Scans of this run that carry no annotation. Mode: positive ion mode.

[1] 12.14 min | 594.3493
147.0463 | 100
95.0151 | 36
77.0047 | 30
145.0670 | 24
191.0723 | 23
189.0929 | 9
235.0982 | 8
107.9659 | 8
121.0308 | 7
91.0565 | 7
73.0463 | 6
285.0081 | 6
356.0706 | 6
165.0567 | 5
89.0591 | 4
70.0645 | 4

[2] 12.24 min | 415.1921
344.9748 | 100
91.0565 | 90
73.0460 | 70
123.0405 | 15
209.0772 | 14
345.9746 | 13
255.1187 | 10
415.1975 | 8
326.9655 | 6
223.0920 | 6
193.0820 | 5
197.0767 | 4

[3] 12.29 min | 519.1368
299.0606 | 100
167.0544 | 45
149.0438 | 26
91.0566 | 26
344.9753 | 24
73.0461 | 24
281.0504 | 12
239.0935 | 11
359.0272 | 9
415.0363 | 9
225.0419 | 8
283.0287 | 7
123.0409 | 7
223.0619 | 5
137.0568 | 4
280.2628 | 4

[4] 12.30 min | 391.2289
149.0225 | 100
57.0694 | 14
71.0849 | 13
391.2285 | 9
167.0330 | 6

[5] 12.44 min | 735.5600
184.0725 | 100
185.0758 | 38
186.0770 | 29
86.0957 | 14
124.9990 | 7

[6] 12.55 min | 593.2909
593.2924 | 100
535.2862 | 16
285.0091 | 16
91.0565 | 14
271.1506 | 12
73.0463 | 11
355.0692 | 11
299.0605 | 10
287.1468 | 9
184.0723 | 9
86.0958 | 8
229.0667 | 7
301.1238 | 6
213.0715 | 6
237.0769 | 5
126.0270 | 5
200.0652 | 5
227.1227 | 5
168.0958 | 4
276.1324 | 4
131.9036 | 4
145.0837 | 4
71.0851 | 4

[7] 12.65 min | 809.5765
184.0726 | 100
185.0759 | 35
186.0771 | 22
86.0957 | 18
124.9990 | 10
87.0991 | 5
60.0803 | 4

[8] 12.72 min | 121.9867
57.9343 | 100
107.9707 | 15
59.9400 | 6
79.0536 | 5

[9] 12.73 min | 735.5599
184.0726 | 100
185.0760 | 40
186.0771 | 30
86.0957 | 16
124.9990 | 8
87.0991 | 5
60.0803 | 4

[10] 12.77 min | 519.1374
299.0607 | 100
167.0546 | 50
344.9749 | 29
91.0566 | 23
73.0462 | 22
149.0439 | 21
281.0513 | 13
415.0359 | 13
359.0281 | 11
283.0297 | 9
239.0944 | 8
225.0426 | 8
280.2630 | 6
223.0619 | 5
221.0811 | 5
262.2536 | 5
163.0594 | 5
81.0694 | 4
181.0708 | 4

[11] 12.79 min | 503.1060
299.0604 | 100
167.0543 | 63
344.9749 | 28
149.0437 | 26
91.0565 | 24
73.0460 | 23
367.1926 | 16
239.0937 | 12
415.0354 | 11
281.0509 | 10
264.2678 | 10
359.0264 | 8
349.1296 | 7
283.0286 | 6
367.1436 | 5
221.0827 | 5
86.0960 | 5
228.9777 | 5

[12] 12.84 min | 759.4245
184.0727 | 100
367.1933 | 98
185.0761 | 13
86.0960 | 13
124.9993 | 7

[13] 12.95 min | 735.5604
184.0725 | 100
185.0758 | 29
186.0770 | 21
86.0957 | 16
124.9990 | 7

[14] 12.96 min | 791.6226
184.0726 | 100
185.0760 | 31
186.0772 | 22
86.0957 | 17
124.9990 | 9

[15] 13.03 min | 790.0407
184.0725 | 100
185.0759 | 14
86.0957 | 14
124.9990 | 7

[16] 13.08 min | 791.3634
184.0726 | 100
185.0760 | 28
86.0957 | 15
186.0770 | 15
124.9990 | 8

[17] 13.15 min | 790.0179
184.0725 | 100
185.0759 | 15
86.0957 | 12
124.9990 | 6

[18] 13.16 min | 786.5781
184.0725 | 100
185.0758 | 29
186.0770 | 25
86.0957 | 17
124.9990 | 10
187.0802 | 5
87.0990 | 5
60.0803 | 4

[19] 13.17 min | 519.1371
299.0605 | 100
167.0543 | 44
344.9752 | 25
91.0565 | 23
149.0436 | 18
73.0460 | 18
415.0343 | 15
281.0502 | 11
359.0278 | 10
239.0938 | 9
283.0291 | 8
225.0417 | 6
280.2637 | 5
181.0703 | 5
223.0634 | 4

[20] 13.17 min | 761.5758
184.0726 | 100
185.0759 | 35
186.0770 | 25
86.0957 | 15
124.9990 | 8
164.0075 | 6
120.9653 | 5
87.0991 | 4

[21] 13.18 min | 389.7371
343.1931 | 100
249.0849 | 27
344.1966 | 15
185.1132 | 14
154.9408 | 11
361.2034 | 11
210.9669 | 8
228.9770 | 7
56.9643 | 7
172.9515 | 7
136.9301 | 7
69.0694 | 5
67.0536 | 4

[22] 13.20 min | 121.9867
57.9343 | 100
107.9707 | 16
59.9400 | 6
66.0414 | 4

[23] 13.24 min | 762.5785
184.0726 | 100
186.0771 | 49
185.0759 | 45
164.0076 | 30
120.9655 | 30
86.0959 | 17
621.4826 | 17
187.0801 | 11
124.9992 | 8
313.2726 | 7
87.0993 | 6

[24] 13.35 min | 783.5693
184.0725 | 100
86.0957 | 15
185.0759 | 13
124.9990 | 7

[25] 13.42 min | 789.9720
184.0725 | 100
185.0758 | 15
86.0957 | 14
124.9990 | 7

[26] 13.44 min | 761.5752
184.0726 | 100
185.0759 | 36
186.0771 | 28
86.0957 | 15
124.9991 | 8
87.0991 | 5

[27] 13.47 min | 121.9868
57.9343 | 100
107.9707 | 16
59.9400 | 6

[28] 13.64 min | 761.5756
184.0725 | 100
185.0758 | 35
186.0771 | 26
86.0957 | 15
124.9990 | 8
87.0991 | 4

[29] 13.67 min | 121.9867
57.9343 | 100
107.9707 | 18
59.9400 | 5
79.0535 | 5
94.0643 | 5

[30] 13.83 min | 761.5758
184.0726 | 100
185.0760 | 26
369.2098 | 19
186.0771 | 18
86.0957 | 17
475.2133 | 16
343.1943 | 14
124.9991 | 10
210.9668 | 5
457.2026 | 4
60.0803 | 4
87.0991 | 4

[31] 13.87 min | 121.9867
57.9344 | 100
107.9708 | 17
59.9400 | 7
66.0415 | 5
79.0536 | 5
94.0644 | 4

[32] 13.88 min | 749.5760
184.0726 | 100
185.0759 | 37
186.0771 | 27
86.0957 | 15
124.9991 | 7
146.9809 | 5
87.0991 | 5

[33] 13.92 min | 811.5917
184.0725 | 100
86.0957 | 14
185.0759 | 11
186.0771 | 8
124.9990 | 8

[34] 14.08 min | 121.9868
57.9344 | 100
107.9708 | 17
59.9400 | 7
79.0536 | 4

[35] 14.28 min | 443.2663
342.2386 | 100
91.0566 | 59
359.0275 | 54
73.0462 | 36
360.2493 | 32
341.2351 | 26
324.2283 | 25
167.0543 | 25
149.0441 | 12
225.0419 | 10
341.0183 | 8
107.0513 | 8
324.9872 | 8
356.2541 | 7
398.2670 | 7
359.2468 | 6
129.9944 | 5

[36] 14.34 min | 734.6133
184.0725 | 100
185.0759 | 21
186.0771 | 17
86.0957 | 14
124.9991 | 8

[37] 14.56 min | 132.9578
105.0025 | 100
86.9920 | 79
68.9816 | 51
119.0181 | 22
56.9418 | 15
123.0130 | 15
105.0691 | 10
72.9365 | 8
101.0076 | 7
91.0233 | 5
90.9470 | 5
91.0535 | 4

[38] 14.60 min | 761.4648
184.0726 | 100
86.0957 | 17
185.0759 | 13
124.9991 | 8

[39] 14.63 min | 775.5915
184.0726 | 100
185.0759 | 34
186.0771 | 23
86.0957 | 15
124.9990 | 8

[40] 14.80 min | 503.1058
299.0607 | 100
167.0545 | 70
344.9751 | 33
149.0439 | 30
73.0462 | 28
91.0567 | 23
264.2675 | 22
415.0349 | 22
239.0943 | 21
281.0516 | 10
359.0284 | 10
349.1312 | 10
283.0281 | 8
367.1418 | 8
280.2607 | 5
201.1136 | 5
57.0695 | 5
221.0830 | 5
69.0695 | 4
71.0854 | 4

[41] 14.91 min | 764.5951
184.0726 | 100
186.0771 | 50
185.0760 | 47
86.0958 | 16
187.0802 | 11
124.9991 | 6
87.0991 | 6

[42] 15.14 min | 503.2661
349.1308 | 100
367.1414 | 57
299.0604 | 56
219.1255 | 38
167.0543 | 37
323.1515 | 31
201.1151 | 21
91.0565 | 19
73.0461 | 18
149.0438 | 18
344.9750 | 16
241.0004 | 13
331.1216 | 13
503.2663 | 12
222.9902 | 11
305.1416 | 10
239.0933 | 9
197.0111 | 8
341.1626 | 8
71.0848 | 8
415.0363 | 8
300.0610 | 8
363.1466 | 7
237.1362 | 7
359.0274 | 7
56.9643 | 6
199.0993 | 4
179.0007 | 4

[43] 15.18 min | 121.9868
57.9344 | 100
107.9708 | 14
59.9400 | 5
66.0414 | 5
79.0536 | 5

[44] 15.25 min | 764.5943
184.0726 | 100
186.0772 | 49
185.0760 | 45
86.0958 | 21
187.0803 | 12
124.9990 | 10
87.0992 | 6
110.0707 | 5
60.0805 | 4
70.0647 | 4

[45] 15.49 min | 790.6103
184.0726 | 100
186.0771 | 42
185.0758 | 38
86.0957 | 17
187.0801 | 10
124.9990 | 8
87.0991 | 5

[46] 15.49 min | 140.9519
113.0181 | 100
127.0338 | 28
99.0025 | 23
115.0534 | 13
111.0224 | 10
130.9811 | 9
80.9922 | 7
82.9463 | 6
116.9655 | 6
60.9860 | 6
80.9444 | 5
96.9620 | 5
81.9523 | 5
99.9628 | 5
127.0146 | 5
97.0068 | 5
78.9964 | 5
67.0537 | 5
63.9281 | 5
95.0077 | 5
63.9418 | 4

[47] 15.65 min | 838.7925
184.0726 | 100
86.0957 | 48
185.0758 | 21
124.9990 | 18
71.0724 | 9
186.0771 | 9
526.3298 | 8
87.0991 | 7
506.3646 | 6
163.0147 | 5
70.0647 | 5
181.0255 | 5
527.3331 | 5
60.0805 | 5
110.0704 | 4

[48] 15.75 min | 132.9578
105.0025 | 100
86.9920 | 78
68.9816 | 47
119.0181 | 22
56.9418 | 19
123.0130 | 15
72.9365 | 10
105.0691 | 9
101.0077 | 6
91.0233 | 6
90.9470 | 5
91.0535 | 5

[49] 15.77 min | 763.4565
343.1932 | 100
361.2039 | 11
477.2269 | 11
210.9668 | 6
184.0722 | 5
154.9407 | 5
136.9302 | 5

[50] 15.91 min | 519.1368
299.0605 | 100
167.0545 | 34
344.9753 | 30
73.0462 | 23
149.0442 | 19
91.0566 | 16
281.0494 | 12
415.0368 | 12
283.0291 | 11
239.0936 | 10
280.2621 | 9
262.2523 | 9
359.0281 | 8
81.0692 | 8
252.2677 | 6
181.0705 | 5
225.0419 | 5
67.0539 | 5
95.0852 | 4

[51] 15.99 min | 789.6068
184.0726 | 100
186.0771 | 45
185.0759 | 45
86.0957 | 18
187.0802 | 11
124.9991 | 8
87.0991 | 6
60.0803 | 4

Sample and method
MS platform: Orbitrap Fusion Lumos
Method: C18 HSS T3, positive mode
Run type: blank
Project: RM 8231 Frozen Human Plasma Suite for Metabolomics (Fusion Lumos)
